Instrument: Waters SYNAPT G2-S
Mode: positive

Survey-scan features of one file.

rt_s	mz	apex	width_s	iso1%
488	451.9613	8.2e2	33	-
488	664.0293	8.0e2	24	-
488	420.0124	6.8e2	20	-
488	598.9502	6.8e2	43	-
488	101.0085	6.2e2	48	-
488	230.1397	5.9e2	17	-
488	294.9994	5.9e2	37	-
488	294.9882	4.7e2	40	-
488	802.2558	4.6e2	28	-
488	556.4410	3.6e2	28	-
488	348.3260	3.6e2	45	-
488	835.0042	2.9e2	35	-
488	838.2306	2.9e2	23	-
492	560.9985	1.2e3	24	-
492	147.9916	1.1e3	23	-
492	237.1967	7.5e2	52	-
492	133.0860	7.0e2	65	-
492	110.0067	6.6e2	20	-
492	245.9718	5.2e2	40	-
492	165.9656	4.9e2	28	-
492	195.1866	4.6e2	45	-
492	745.9485	4.5e2	28	-
492	817.0420	4.4e2	24	-
492	828.9963	4.0e2	17	-
492	838.9974	3.9e2	25	-
492	191.0162	2.9e2	28	-
492	170.0814	2.8e2	43	-
495	489.9124	9.5e2	28	-
495	273.1678	8.4e2	28	-
495	220.1179	7.7e2	32	-
495	290.9779	7.5e2	28	-
495	126.1279	6.9e2	25	-
495	369.2485	6.6e2	28	-
495	108.9958	6.4e2	36	-
495	707.9931	6.2e2	40	-
495	230.1584	5.4e2	53	-
495	475.9395	5.4e2	20	-
495	195.1223	5.3e2	56	-
495	242.1586	5.0e2	53	-
495	322.2127	4.7e2	53	-
495	208.1337	3.8e2	68	-
495	368.4244	3.8e2	32	-
495	296.2936	3.7e2	28	-
495	125.1073	3.1e2	84	-
500	217.1047	1.2e3	65	-
500	209.1676	1.2e3	32	-
500	121.0399	1.1e3	23	-
500	688.1982	1.0e3	32	-
500	361.3677	9.5e2	37	-
500	168.0675	8.7e2	20	-
500	307.0444	7.0e2	61	-
500	226.1441	6.7e2	63	-
500	195.1193	6.3e2	68	-
500	458.4674	6.1e2	32	-
500	255.0916	5.7e2	49	-
500	326.3771	5.6e2	96	-
500	190.1437	5.1e2	36	-
500	207.0321	4.8e2	68	-
500	192.1019	4.5e2	16	-
500	739.9418	4.5e2	24	-
500	138.0911	4.0e2	80	-
500	126.0550	2.6e2	32	-
504	157.1699	8.7e2	16	-
504	687.1869	8.5e2	40	-
504	429.0850	7.7e2	40	-
504	217.1178	7.7e2	16	-
504	356.0744	6.8e2	40	-
504	323.1972	4.7e2	48	-
504	220.0306	4.5e2	28	-
504	342.0202	3.8e2	32	-
504	357.2100	3.7e2	28	-
504	401.2351	2.5e2	28	-
504	417.0346	2.3e2	28	-
508	202.0691	1.1e3	20	-
508	279.0384	1.0e3	16	-
508	143.0815	1.0e3	16	-
508	383.1154	9.1e2	16	-
508	164.0918	7.3e2	16	-
508	343.2948	4.6e2	60	-
512	266.9992	3.8e2	60	-
512	496.3374	3.4e2	25	-
517	267.1365	8.2e2	15	-
517	222.0451	7.3e2	25	-
517	112.8959	6.0e2	15	-
517	787.6694	1.9e2	16	-
520	341.0226	6.6e2	40	-
520	416.0368	5.3e2	43	-
520	613.1820	5.1e2	28	-
520	219.1869	4.5e2	72	-
524	173.1276	6.7e2	32	-
524	381.2490	6.0e2	16	-
524	571.2720	5.0e2	68	-
528	636.6339	3.0e2	33	-
532	330.8178	1.2e3	21	-
532	654.6089	1.2e3	25	-
532	201.1174	1.2e3	37	-
532	456.6947	1.1e3	21	-
532	571.6309	1.0e3	17	-
532	666.5399	1.0e3	28	-
532	470.7246	9.4e2	33	-
532	551.6323	8.0e2	28	-
532	552.6703	7.7e2	24	-
532	608.6373	7.7e2	25	-
532	606.6404	7.1e2	25	-
532	582.6198	6.7e2	20	-
532	640.5916	6.7e2	25	-
532	576.6346	6.1e2	28	-
532	396.7910	5.8e2	28	-
532	622.6058	5.8e2	17	-
532	694.5616	5.8e2	25	-
532	374.7496	5.6e2	33	-
532	224.8214	5.4e2	17	-
532	614.6547	5.2e2	28	-
532	516.6958	5.2e2	21	-
532	674.5926	5.0e2	28	-
532	534.6995	4.9e2	28	-
532	838.5452	4.5e2	24	-
532	608.5973	4.1e2	24	-
532	650.6410	3.9e2	17	-
532	138.9197	3.7e2	24	-
532	804.6689	3.6e2	24	-
532	826.4913	2.8e2	20	-
537	521.6556	1.2e3	17	-
537	526.6298	1.1e3	28	-
537	298.8131	1.1e3	45	-
537	792.5246	1.1e3	24	-
537	554.6527	1.0e3	28	-
537	414.7621	1.0e3	25	-
537	492.6916	9.6e2	28	-
537	444.6853	9.3e2	28	-
537	708.1225	9.1e2	28	57
537	514.6975	8.9e2	21	-
537	510.7375	7.8e2	28	-
537	572.6309	7.7e2	28	-
537	438.7219	7.6e2	28	-
537	716.6101	7.3e2	17	-
537	162.8998	7.0e2	40	-
537	786.4805	6.3e2	25	-
537	512.6573	6.3e2	33	-
537	388.7181	6.1e2	37	-
537	559.6199	5.9e2	28	-
537	584.5904	5.6e2	17	-
537	619.5878	5.4e2	24	-
537	156.0421	5.1e2	28	-
537	688.5923	4.8e2	24	-
537	621.6098	4.8e2	21	-
537	709.5488	4.7e2	24	-
537	756.5679	4.4e2	28	-
537	614.6249	4.3e2	28	-
537	558.6183	4.2e2	17	-
537	626.5874	4.1e2	20	-
537	810.5007	3.9e2	24	-
537	533.3442	3.6e2	33	-
537	826.5145	3.4e2	24	-
537	306.7734	2.9e2	28	-
540	646.5758	1.1e3	25	-
540	289.1411	1.0e3	40	-
540	549.6371	6.5e2	24	-
540	594.6102	6.1e2	28	-
540	712.5493	6.1e2	20	-
540	828.4887	5.9e2	20	-
540	446.6834	5.8e2	33	-
540	710.5492	5.7e2	20	-
540	582.5960	5.6e2	28	-
540	497.2340	5.2e2	53	-
540	631.1114	4.4e2	37	-
540	728.5485	4.0e2	20	-
540	759.5340	2.6e2	20	-
545	347.1826	8.4e2	48	-
545	536.1619	7.5e2	101	-
545	453.2089	7.4e2	60	-
545	351.1409	6.8e2	53	-
545	610.5956	6.8e2	28	-
545	828.5080	4.5e2	37	-
545	513.6657	4.2e2	24	-
545	494.6873	4.2e2	37	-
545	577.3699	3.8e2	53	-
545	630.6008	3.6e2	25	-
548	409.1824	6.9e2	63	-
548	390.7156	3.9e2	40	-
548	629.5738	3.4e2	24	-
552	458.4706	9.0e2	153	-
552	439.1917	8.6e2	48	-
552	146.0928	6.7e2	24	-
552	537.1619	5.5e2	81	-
552	368.4245	2.6e2	40	-
557	188.1280	9.8e2	17	-
557	351.0980	8.7e2	33	-
557	148.0970	8.7e2	20	-
557	203.1396	7.3e2	20	-
557	429.2340	6.8e2	28	-
557	212.2374	6.8e2	28	-
557	307.0751	6.2e2	20	-
557	457.2679	5.1e2	56	-
557	225.1600	4.2e2	68	-
557	325.2120	3.3e2	24	-
557	445.2939	3.1e2	20	-
560	166.1070	9.9e2	45	-
560	150.1126	9.3e2	40	-
560	173.1289	8.9e2	20	-
